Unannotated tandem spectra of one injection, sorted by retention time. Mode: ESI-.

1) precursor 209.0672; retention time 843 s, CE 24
idx  Product m/z  I
1  61.9870  22
2  76.9687  29
3  89.9244  19
4  90.9219  22
5  107.9249  23
6  117.9462  28
7  119.9617  63
8  127.0004  31
9  162.9337  20
10  163.9520  19
11  164.8951  20
12  191.0558  34
13  207.0127  42
14  209.0654  100

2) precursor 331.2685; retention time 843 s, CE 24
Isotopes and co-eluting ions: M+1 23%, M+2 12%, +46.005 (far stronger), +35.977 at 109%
idx  Product m/z  I
1  61.9870  24
2  91.9836  22
3  112.9842  20
4  192.8559  24
5  286.6986  22
6  331.2675  100

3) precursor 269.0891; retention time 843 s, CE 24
idx  Product m/z  I
1  59.0125  100
2  61.9872  10
3  63.0907  9
4  125.0006  12
5  227.9397  11
6  236.8716  18
7  237.8707  26
8  267.2349  21

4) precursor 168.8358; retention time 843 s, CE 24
idx  Product m/z  I
1  53.0632  4
2  59.0125  31
3  61.9870  63
4  83.0238  81
5  119.1115  6
6  125.0962  9
7  168.8355  100

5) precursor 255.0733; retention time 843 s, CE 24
idx  Product m/z  I
1  102.9555  33
2  200.0594  29
3  253.2181  100

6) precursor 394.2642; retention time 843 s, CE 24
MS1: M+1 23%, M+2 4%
idx  Product m/z  I
1  59.0125  100
2  61.9871  38
3  92.0759  23
4  206.9001  10
5  236.7543  8
6  267.7357  8
7  302.7603  9
8  311.1696  55
9  325.1854  63
10  326.1883  21

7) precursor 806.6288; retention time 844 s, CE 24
idx  Product m/z  I
1  61.9870  7
2  253.2189  7
3  255.2335  100
4  256.2370  42
5  281.2493  88
6  282.2529  40
7  627.5235  25
8  628.5264  22
9  629.5279  7
10  744.5591  14
11  745.5591  25
12  746.5656  9
13  759.6150  10
14  760.6196  9

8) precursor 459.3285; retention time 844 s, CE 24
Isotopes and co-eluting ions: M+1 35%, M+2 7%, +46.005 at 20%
idx  Product m/z  I
1  51.0375  5
2  61.9871  3
3  87.9633  3
4  92.0769  4
5  102.0548  3
6  196.9713  3
7  459.3277  100

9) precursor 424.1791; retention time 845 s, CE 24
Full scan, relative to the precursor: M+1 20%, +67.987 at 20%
idx  Product m/z  I
1  61.9869  47
2  92.0729  27
3  137.9101  12
4  339.2008  100
5  340.2038  33

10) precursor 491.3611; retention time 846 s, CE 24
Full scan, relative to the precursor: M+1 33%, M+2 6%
idx  Product m/z  I
1  52.9533  54
2  63.8926  58
3  92.0732  69
4  232.2298  68
5  325.1841  100
6  470.3349  63

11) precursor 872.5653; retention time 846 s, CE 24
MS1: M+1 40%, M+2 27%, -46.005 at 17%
idx  Product m/z  I
1  61.9869  50
2  83.0238  22
3  112.9847  100
4  187.1950  12
5  279.2305  14
6  413.5065  13
7  797.6519  25
8  859.4772  14

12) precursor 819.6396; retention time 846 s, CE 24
idx  Product m/z  I
1  59.0124  10
2  61.9870  6
3  92.0720  6
4  255.2336  65
5  256.2372  9
6  281.2493  100
7  282.2519  18
8  506.3263  7
9  627.5215  23
10  628.5242  10
11  744.5555  16
12  745.5617  11
13  759.6157  8
14  760.6145  6

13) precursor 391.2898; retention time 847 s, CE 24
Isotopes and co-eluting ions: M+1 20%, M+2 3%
idx  Product m/z  I
1  59.0125  100

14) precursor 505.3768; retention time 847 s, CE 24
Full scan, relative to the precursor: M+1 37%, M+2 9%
idx  Product m/z  I
1  59.0125  100
2  92.0745  7
3  159.1606  3
4  445.3560  7
5  459.3296  14
6  460.3319  6

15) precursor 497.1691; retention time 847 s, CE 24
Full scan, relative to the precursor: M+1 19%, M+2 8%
idx  Product m/z  I
1  61.9871  13
2  72.0153  13
3  92.0749  21
4  119.1027  13
5  146.9201  12
6  171.9821  15
7  252.2835  11
8  311.1671  14
9  332.0382  13
10  392.3396  12
11  497.1681  100

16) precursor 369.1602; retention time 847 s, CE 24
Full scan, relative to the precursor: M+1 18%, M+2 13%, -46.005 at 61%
idx  Product m/z  I
1  60.9761  28
2  61.9871  93
3  83.0489  33
4  92.0744  96
5  92.9446  30
6  262.7709  39
7  273.8422  43
8  274.2393  35
9  311.1694  100
10  312.1740  35
11  367.3595  41

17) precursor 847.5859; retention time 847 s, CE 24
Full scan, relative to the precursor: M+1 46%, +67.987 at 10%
idx  Product m/z  I
1  61.9870  100
2  83.0239  12
3  92.0734  9
4  112.9845  6
5  255.2339  8
6  281.2479  33
7  282.2523  18
8  283.2610  9
9  607.2627  7

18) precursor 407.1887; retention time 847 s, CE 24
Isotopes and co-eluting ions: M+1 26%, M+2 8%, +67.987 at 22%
idx  Product m/z  I
1  61.9869  8
2  72.9325  8
3  73.9389  8
4  122.0535  10
5  162.9562  10
6  210.2637  10
7  325.1854  76
8  326.1879  17
9  339.2006  100
10  340.2043  23

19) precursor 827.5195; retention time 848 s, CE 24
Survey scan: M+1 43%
idx  Product m/z  I
1  61.9869  56
2  74.9168  19
3  87.0472  19
4  92.0730  36
5  141.9870  20
6  279.2343  54
7  281.2499  100
8  439.8819  22
9  453.7221  20
10  743.2863  31

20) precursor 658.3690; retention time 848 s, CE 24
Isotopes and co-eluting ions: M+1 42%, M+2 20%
idx  Product m/z  I
1  61.9870  100
2  79.0934  15
3  230.9019  13
4  279.9459  15
5  336.2850  14
6  348.8229  17
7  417.0658  18

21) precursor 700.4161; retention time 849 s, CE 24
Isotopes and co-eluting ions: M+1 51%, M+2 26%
idx  Product m/z  I
1  52.9474  4
2  54.0080  5
3  61.9870  100
4  92.0730  6
5  160.9273  6
6  281.2483  9
7  506.3246  7

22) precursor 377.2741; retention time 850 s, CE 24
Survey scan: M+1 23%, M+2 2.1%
idx  Product m/z  I
1  61.9871  40
2  92.0755  100
3  341.3188  35
4  346.6799  47

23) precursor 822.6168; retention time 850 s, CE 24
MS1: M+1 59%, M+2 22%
idx  Product m/z  I
1  61.9870  100
2  92.0727  3
3  281.2497  7
4  628.5219  4
5  629.5175  3

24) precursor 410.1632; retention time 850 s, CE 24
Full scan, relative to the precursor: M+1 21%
idx  Product m/z  I
1  61.9868  8
2  67.0256  6
3  74.8992  7
4  92.0718  11
5  92.0776  15
6  142.9729  7
7  302.8014  9
8  325.1849  100
9  326.1891  23
10  326.3138  8
11  410.1612  12

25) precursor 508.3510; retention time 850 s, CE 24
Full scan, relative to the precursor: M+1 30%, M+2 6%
idx  Product m/z  I
1  50.0096  7
2  59.0126  54
3  61.9870  100
4  68.0681  10
5  205.7603  11
6  257.2596  9
7  294.0575  9
8  477.1603  20

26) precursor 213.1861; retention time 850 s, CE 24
idx  Product m/z  I
1  59.0124  31
2  61.9870  77
3  92.0714  11
4  92.0765  21
5  124.9574  16
6  128.0336  12
7  150.9695  9
8  168.9888  29
9  180.0335  27
10  195.7948  9
11  197.9914  25
12  213.1859  100

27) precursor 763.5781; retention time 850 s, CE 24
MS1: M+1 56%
idx  Product m/z  I
1  54.0328  36
2  61.9871  72
3  90.0281  36
4  92.0740  67
5  141.0731  40
6  149.0418  40
7  255.2332  60
8  341.1022  41
9  627.5220  100
10  717.5621  40

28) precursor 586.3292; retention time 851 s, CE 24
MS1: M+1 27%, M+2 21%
idx  Product m/z  I
1  60.0851  9
2  61.9870  100
3  104.8737  11
4  114.8829  10
5  182.8906  9
6  310.0938  10

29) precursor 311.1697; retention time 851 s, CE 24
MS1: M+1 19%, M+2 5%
idx  Product m/z  I
1  183.0129  1
2  311.1695  100

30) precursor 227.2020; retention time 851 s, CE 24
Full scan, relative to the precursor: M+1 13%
idx  Product m/z  I
1  59.0124  17
2  61.9871  32
3  83.0238  5
4  92.0761  5
5  138.9982  4
6  225.1859  5
7  227.2017  100

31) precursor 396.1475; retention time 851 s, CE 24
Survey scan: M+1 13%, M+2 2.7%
idx  Product m/z  I
1  61.9828  5
2  61.9870  29
3  68.0292  6
4  92.0719  7
5  92.0766  9
6  311.1695  100
7  312.1735  27
8  339.2007  12

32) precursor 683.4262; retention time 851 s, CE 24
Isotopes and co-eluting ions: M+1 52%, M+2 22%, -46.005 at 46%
idx  Product m/z  I
1  92.0761  17
2  158.9749  22
3  278.1069  19
4  419.9253  21
5  464.0191  19
6  505.3198  100
7  506.3257  41
8  525.8932  21
9  643.8574  23

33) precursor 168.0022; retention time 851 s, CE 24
idx  Product m/z  I
1  59.0125  17
2  61.9871  65
3  82.9813  5
4  83.0238  100

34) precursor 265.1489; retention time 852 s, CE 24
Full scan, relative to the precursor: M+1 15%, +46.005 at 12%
idx  Product m/z  I
1  61.9869  20
2  92.0719  14
3  92.0770  21
4  96.9589  19
5  112.9845  23
6  128.1123  10
7  180.0339  15
8  265.1485  100

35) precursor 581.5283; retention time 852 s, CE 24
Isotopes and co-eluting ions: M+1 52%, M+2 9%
idx  Product m/z  I
1  50.0035  43
2  64.0434  50
3  92.0725  100
4  92.0774  67
5  106.9984  58
6  107.1000  63
7  302.2899  64
8  321.9071  78
9  488.2294  67

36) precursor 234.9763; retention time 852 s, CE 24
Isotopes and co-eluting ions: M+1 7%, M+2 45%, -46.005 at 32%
idx  Product m/z  I
1  59.0125  100
2  191.9841  6
3  201.9409  4
4  202.9397  4
5  207.9530  4
6  233.1543  4

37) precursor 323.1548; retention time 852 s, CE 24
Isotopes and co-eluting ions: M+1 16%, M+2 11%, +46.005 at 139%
idx  Product m/z  I
1  61.9871  19
2  128.0819  22
3  191.0562  35
4  209.0673  21
5  255.2340  38
6  288.8196  19
7  323.1539  100

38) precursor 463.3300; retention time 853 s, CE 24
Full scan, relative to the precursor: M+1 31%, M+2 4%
idx  Product m/z  I
1  59.0125  100
2  61.9871  36
3  92.0744  7
4  99.0413  6
5  137.8613  6
6  177.0656  8
7  311.1718  17

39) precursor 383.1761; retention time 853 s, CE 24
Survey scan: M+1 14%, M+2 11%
idx  Product m/z  I
1  59.0126  100
2  61.9869  18
3  83.0488  8
4  297.1544  53
5  298.1571  17
6  323.1540  30
7  325.1859  26
8  381.3731  21

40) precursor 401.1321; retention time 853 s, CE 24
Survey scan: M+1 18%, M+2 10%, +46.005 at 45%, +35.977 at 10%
idx  Product m/z  I
1  61.9870  17
2  70.9843  13
3  76.9768  19
4  92.0742  48
5  175.0254  14
6  269.0346  100
7  270.0347  25
8  306.8922  17
9  331.6896  14
10  339.2009  31
11  372.7749  14

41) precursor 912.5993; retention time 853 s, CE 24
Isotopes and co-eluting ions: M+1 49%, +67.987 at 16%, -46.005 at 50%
idx  Product m/z  I
1  64.9659  14
2  92.0753  38
3  96.1088  18
4  100.0522  15
5  127.0003  100
6  129.0443  13
7  142.9585  16
8  146.9647  33
9  175.0359  17
10  281.2468  18
11  296.8841  18
12  309.8030  17
13  314.2896  17
14  473.4703  19

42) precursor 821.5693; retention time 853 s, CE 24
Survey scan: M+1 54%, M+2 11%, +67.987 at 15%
idx  Product m/z  I
1  61.9871  100
2  249.0517  3
3  255.2340  7
4  256.2369  4
5  281.2491  17
6  282.2522  13
7  484.3153  3
8  627.5194  9
9  628.5238  7
10  631.2012  3
11  656.3477  3
12  760.6232  5

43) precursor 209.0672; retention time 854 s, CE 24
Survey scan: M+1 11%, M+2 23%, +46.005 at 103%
idx  Product m/z  I
1  59.0125  31
2  61.9869  26
3  76.9688  38
4  107.9250  25
5  117.9457  32
6  119.9614  81
7  127.0002  35
8  160.9385  30
9  163.9514  19
10  164.8947  26
11  177.8605  21
12  191.0567  38
13  207.0122  34
14  209.0666  100

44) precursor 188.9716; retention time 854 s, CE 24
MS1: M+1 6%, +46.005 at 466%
idx  Product m/z  I
1  59.0124  34
2  61.9870  56
3  83.0239  18
4  101.1401  12
5  121.0284  100
6  143.8677  21
7  156.8941  21
8  160.9759  96
9  161.0109  12
10  174.1655  12
11  187.0972  18
12  188.9720  19

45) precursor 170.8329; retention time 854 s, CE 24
idx  Product m/z  I
1  59.0125  27
2  61.9870  18
3  71.0488  6
4  89.0231  15
5  125.0961  6
6  125.8912  13
7  127.1118  8
8  168.8357  29
9  168.9891  13
10  169.0871  6
11  170.8328  100

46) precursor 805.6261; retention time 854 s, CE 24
idx  Product m/z  I
1  61.9870  6
2  92.0741  8
3  253.2179  7
4  255.2334  99
5  256.2362  15
6  281.2494  100
7  282.2530  23
8  627.5245  25
9  628.5235  9
10  744.5558  24
11  745.5591  18
12  746.5564  5
13  759.6206  10
14  760.6225  5

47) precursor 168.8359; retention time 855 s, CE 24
idx  Product m/z  I
1  59.0125  26
2  61.9870  75
3  83.0238  100
4  125.0962  10
5  168.8357  71

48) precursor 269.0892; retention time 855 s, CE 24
idx  Product m/z  I
1  59.0125  100
2  61.9870  10
3  67.0814  10
4  68.8835  9
5  97.1333  8
6  209.0670  18
7  267.2334  17

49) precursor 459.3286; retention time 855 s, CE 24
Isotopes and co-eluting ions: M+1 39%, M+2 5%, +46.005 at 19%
idx  Product m/z  I
1  51.0354  2
2  51.0375  5
3  61.0395  3
4  61.9869  3
5  65.0416  2
6  71.0876  2
7  92.0731  4
8  198.8334  3
9  308.0730  3
10  377.2238  3
11  454.3448  3
12  459.3282  100

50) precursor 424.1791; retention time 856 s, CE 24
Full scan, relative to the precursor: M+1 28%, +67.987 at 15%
idx  Product m/z  I
1  60.0171  10
2  61.9870  32
3  66.9730  10
4  92.0760  29
5  134.8684  13
6  261.1700  11
7  279.7083  12
8  325.1876  15
9  331.1926  12
10  339.2009  100
11  340.2043  35
12  394.0269  12

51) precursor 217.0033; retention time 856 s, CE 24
idx  Product m/z  I
1  59.0126  77
2  61.9871  100
3  114.9223  12
4  116.9267  14
5  125.8919  16
6  170.8871  36
7  171.8846  71
8  174.9919  38
9  176.9272  12
10  199.8494  13
11  215.0100  35
12  215.0522  15
13  217.0030  30

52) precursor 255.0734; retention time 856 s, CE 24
idx  Product m/z  I
1  92.0716  43
2  92.0767  59
3  186.8595  27
4  253.2174  100

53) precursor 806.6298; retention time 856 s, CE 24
idx  Product m/z  I
1  254.9741  9
2  255.2333  100
3  256.2372  38
4  281.2496  83
5  282.2528  42
6  477.9997  7
7  557.4167  8
8  627.5240  51
9  628.5235  25
10  629.5178  11
11  744.5519  15
12  745.5581  28
13  746.5637  15
14  759.6165  10

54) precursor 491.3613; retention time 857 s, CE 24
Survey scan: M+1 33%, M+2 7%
idx  Product m/z  I
1  61.9868  39
2  92.0737  100
3  119.9379  34
4  273.7234  37
5  277.0730  35
6  423.4972  32

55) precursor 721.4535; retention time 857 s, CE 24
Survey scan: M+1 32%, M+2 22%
idx  Product m/z  I
1  61.9870  12
2  71.9503  8
3  83.0193  14
4  83.0238  100
5  92.0763  14
6  161.8254  10
7  216.7909  10
8  387.2590  10
9  513.5157  9
10  561.3710  10
11  655.9257  13
12  697.4297  10

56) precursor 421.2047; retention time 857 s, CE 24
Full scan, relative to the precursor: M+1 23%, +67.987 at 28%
idx  Product m/z  I
1  53.0805  15
2  55.0476  15
3  59.0123  20
4  61.9870  39
5  89.0232  20
6  92.0749  48
7  135.0014  15
8  339.1999  100
9  340.2029  18
10  347.2080  19
11  364.4123  15

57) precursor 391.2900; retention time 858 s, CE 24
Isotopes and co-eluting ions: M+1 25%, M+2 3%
idx  Product m/z  I
1  59.0125  100
2  60.0157  3

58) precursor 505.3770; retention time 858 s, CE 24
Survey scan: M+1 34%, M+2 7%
idx  Product m/z  I
1  59.0125  100
2  92.0732  6
3  445.3547  6
4  459.3297  15
5  460.3311  8

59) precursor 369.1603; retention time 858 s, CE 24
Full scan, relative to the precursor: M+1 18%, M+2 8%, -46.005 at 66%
idx  Product m/z  I
1  53.0176  21
2  61.9871  61
3  92.0752  45
4  285.3541  28
5  311.1692  100
6  367.3601  31

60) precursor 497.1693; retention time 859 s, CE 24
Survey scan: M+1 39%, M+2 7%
idx  Product m/z  I
1  83.0489  17
2  92.0761  32
3  94.0404  15
4  170.1528  17
5  171.9828  30
6  273.3323  15
7  489.3676  15
8  497.1681  100

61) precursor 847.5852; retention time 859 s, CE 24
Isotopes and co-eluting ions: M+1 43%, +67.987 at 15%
idx  Product m/z  I
1  61.9871  100
2  70.0004  9
3  92.0719  16
4  112.9843  16
5  115.0890  9
6  184.9581  9
7  203.8205  10
8  281.2499  50
9  282.2541  18
10  283.2600  11
11  304.8733  10
12  345.8982  11
13  371.9445  10
14  761.2258  10

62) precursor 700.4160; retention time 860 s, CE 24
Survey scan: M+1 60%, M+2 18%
idx  Product m/z  I
1  61.9870  100
2  102.8988  5
3  170.0123  5
4  252.3186  5
5  281.2497  8
6  283.2661  8
7  324.1386  6

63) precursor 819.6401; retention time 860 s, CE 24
idx  Product m/z  I
1  57.9742  13
2  59.0125  10
3  61.9869  10
4  255.2336  80
5  256.2373  17
6  281.2491  100
7  282.2522  24
8  303.2343  16
9  627.5231  32
10  628.5237  16
11  744.5542  21
12  745.5593  12
13  759.6095  19
14  760.6190  10

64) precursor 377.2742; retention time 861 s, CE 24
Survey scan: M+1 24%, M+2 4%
idx  Product m/z  I
1  61.9868  34
2  92.0743  100
3  97.0730  29
4  129.9746  50

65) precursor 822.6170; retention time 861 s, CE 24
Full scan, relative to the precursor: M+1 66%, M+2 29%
idx  Product m/z  I
1  61.9870  100
2  92.0760  3
3  272.3408  3
4  281.2495  4
5  440.0443  3
6  619.7487  3

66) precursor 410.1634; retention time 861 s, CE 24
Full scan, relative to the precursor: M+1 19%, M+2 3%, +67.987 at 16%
idx  Product m/z  I
1  61.9872  12
2  92.0732  20
3  311.1729  11
4  312.7251  8
5  325.1852  100
6  326.1883  26
7  372.3852  8

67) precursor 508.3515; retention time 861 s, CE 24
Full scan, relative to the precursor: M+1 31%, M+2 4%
idx  Product m/z  I
1  52.0417  11
2  59.0125  78
3  61.9871  100
4  146.9648  14
5  279.3503  12
6  286.3397  12
7  374.0893  11
8  400.3905  13

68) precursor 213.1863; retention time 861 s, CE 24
idx  Product m/z  I
1  59.0124  21
2  61.9870  68
3  92.0739  24
4  115.1428  7
5  116.9543  7
6  122.8828  7
7  124.9579  28
8  168.9889  17
9  169.1584  9
10  180.0333  31
11  197.9911  14
12  211.0640  9
13  213.1862  100

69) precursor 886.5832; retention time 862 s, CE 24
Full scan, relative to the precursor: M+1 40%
idx  Product m/z  I
1  63.0104  12
2  127.0005  100
3  167.2026  14
4  225.2507  13
5  232.8823  15
6  260.3104  15
7  388.0674  14
8  484.7617  16
9  487.8925  18

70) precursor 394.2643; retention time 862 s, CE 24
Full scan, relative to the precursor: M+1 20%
idx  Product m/z  I
1  59.0125  100
2  60.0157  7
3  61.9870  49
4  103.0637  6
5  187.0099  7
6  264.2886  9
7  311.1691  74
8  312.1729  13
9  325.1841  59
10  326.1868  21

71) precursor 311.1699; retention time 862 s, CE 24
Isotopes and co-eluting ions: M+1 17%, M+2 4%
idx  Product m/z  I
1  183.0127  1
2  311.1696  100

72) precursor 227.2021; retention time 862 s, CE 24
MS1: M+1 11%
idx  Product m/z  I
1  59.0125  22
2  61.9870  25
3  71.9812  5
4  92.0743  7
5  169.1887  4
6  227.2019  100

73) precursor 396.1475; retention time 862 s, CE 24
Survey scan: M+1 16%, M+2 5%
idx  Product m/z  I
1  61.9870  29
2  62.0098  6
3  69.0437  6
4  156.0466  6
5  163.0672  6
6  311.1698  100
7  312.1728  25
8  326.1875  12
9  339.2006  10
10  396.1450  9

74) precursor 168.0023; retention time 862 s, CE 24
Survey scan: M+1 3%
idx  Product m/z  I
1  59.0125  21
2  61.9871  81
3  83.0238  100
4  92.0741  5
5  125.0965  6

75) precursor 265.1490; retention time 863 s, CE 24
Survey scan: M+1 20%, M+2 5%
idx  Product m/z  I
1  59.0119  8
2  61.9869  27
3  92.0740  24
4  96.9593  10
5  110.9884  10
6  112.9845  18
7  265.1485  100

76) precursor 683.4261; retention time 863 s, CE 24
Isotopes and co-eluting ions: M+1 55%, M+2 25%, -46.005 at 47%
idx  Product m/z  I
1  66.8854  13
2  260.1475  17
3  505.3210  100
4  506.3235  49
5  573.3012  19
6  619.3613  18
7  637.4196  36
8  638.4191  23

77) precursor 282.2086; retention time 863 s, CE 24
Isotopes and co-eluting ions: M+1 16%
idx  Product m/z  I
1  53.9364  17
2  61.9867  39
3  92.0756  64
4  97.0158  62
5  101.9661  22
6  120.8335  23
7  152.0177  22
8  239.2014  48
9  282.2083  100

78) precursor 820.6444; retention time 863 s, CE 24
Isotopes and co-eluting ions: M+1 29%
idx  Product m/z  I
1  59.0124  9
2  61.9870  84
3  193.8322  8
4  199.0832  8
5  255.2331  68
6  256.2372  20
7  281.2492  100
8  282.2520  25
9  331.2650  10
10  627.5222  58
11  628.5209  26
12  745.5597  16
13  759.6148  24
14  762.0577  10

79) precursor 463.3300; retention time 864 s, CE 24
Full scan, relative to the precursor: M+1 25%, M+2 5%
idx  Product m/z  I
1  59.0125  100
2  60.9156  7
3  61.9124  6
4  61.9871  35
5  79.8802  8
6  92.0756  15
7  270.8454  9
8  311.1692  8
9  425.8416  8

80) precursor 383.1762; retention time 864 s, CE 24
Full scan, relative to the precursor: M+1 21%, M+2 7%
idx  Product m/z  I
1  59.0125  100
2  61.9868  12
3  108.9511  10
4  174.8779  9
5  297.1547  56
6  298.1565  11
7  323.1543  34
8  325.1857  25

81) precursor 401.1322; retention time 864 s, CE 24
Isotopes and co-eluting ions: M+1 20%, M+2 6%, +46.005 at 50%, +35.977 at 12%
idx  Product m/z  I
1  92.0752  28
2  153.0421  14
3  183.1706  16
4  244.9793  16
5  269.0357  100
6  289.7421  18
7  305.2893  17
8  339.2025  19
9  348.9630  15
10  385.6922  18

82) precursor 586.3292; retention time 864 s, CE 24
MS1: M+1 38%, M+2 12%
idx  Product m/z  I
1  61.9870  100
2  82.0298  9
3  92.0760  14
4  103.9874  12
5  142.0003  11
6  150.0174  14
7  245.8062  10

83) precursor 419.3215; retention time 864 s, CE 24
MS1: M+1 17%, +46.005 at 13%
idx  Product m/z  I
1  59.0124  100
2  61.9869  50
3  81.9747  34
4  86.0711  37
5  165.0196  39
6  174.1671  40
7  216.8678  33
8  331.1331  39

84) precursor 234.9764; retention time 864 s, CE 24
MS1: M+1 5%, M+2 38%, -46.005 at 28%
idx  Product m/z  I
1  59.0125  100
2  191.9840  5
3  202.9394  3
4  203.9419  3
5  207.9525  6
6  234.9771  4

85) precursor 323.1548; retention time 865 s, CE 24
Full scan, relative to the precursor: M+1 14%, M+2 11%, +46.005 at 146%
idx  Product m/z  I
1  61.9870  33
2  80.0774  14
3  158.8270  17
4  191.0571  25
5  209.0664  21
6  255.2344  22
7  323.1537  100

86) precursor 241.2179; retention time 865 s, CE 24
idx  Product m/z  I
1  59.0126  32
2  61.9870  40
3  160.9085  5
4  195.8199  5
5  225.1494  8
6  239.2025  7
7  241.2176  100

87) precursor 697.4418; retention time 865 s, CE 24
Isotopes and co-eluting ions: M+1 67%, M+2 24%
idx  Product m/z  I
1  61.9870  100
2  86.9842  22
3  255.9797  25
4  344.8629  25
5  505.3220  100
6  506.3208  44

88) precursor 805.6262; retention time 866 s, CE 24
idx  Product m/z  I
1  66.9176  5
2  89.0509  4
3  89.9882  5
4  255.2332  100
5  256.2373  21
6  281.2491  94
7  282.2522  14
8  296.1143  5
9  454.9218  5
10  627.5211  43
11  628.5252  19
12  744.5590  26
13  745.5555  10
14  759.6150  13

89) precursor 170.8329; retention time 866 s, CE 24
idx  Product m/z  I
1  59.0125  25
2  61.9870  17
3  71.0488  4
4  77.8965  4
5  89.0230  17
6  111.0800  4
7  125.8913  8
8  127.1118  18
9  168.8360  29
10  168.9887  14
11  169.0872  6
12  170.8326  100

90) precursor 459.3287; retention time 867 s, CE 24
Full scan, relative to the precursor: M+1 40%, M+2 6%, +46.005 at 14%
idx  Product m/z  I
1  51.0374  4
2  78.1022  2
3  146.9651  4
4  155.1193  3
5  437.2347  4
6  443.9979  3
7  459.3284  100

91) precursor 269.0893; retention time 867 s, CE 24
idx  Product m/z  I
1  55.9686  9
2  55.9712  8
3  59.0125  100
4  61.9869  8
5  86.9446  13
6  92.0768  10
7  93.9488  9
8  107.0309  8
9  209.0678  14
10  236.0969  10
11  237.8713  15
12  267.2357  17
13  269.0924  10

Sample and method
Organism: Homo sapiens
Mass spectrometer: Thermo Q Exactive Orbitrap
Strain: mobilized peripheral blood CD34+ cells
Material: cultured cells
Run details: group: mPB-CD34+; chromatography: Reversed phase; ACQUITY UPLC HSS T3 (150 x 2.1mm,1.8um)
Study: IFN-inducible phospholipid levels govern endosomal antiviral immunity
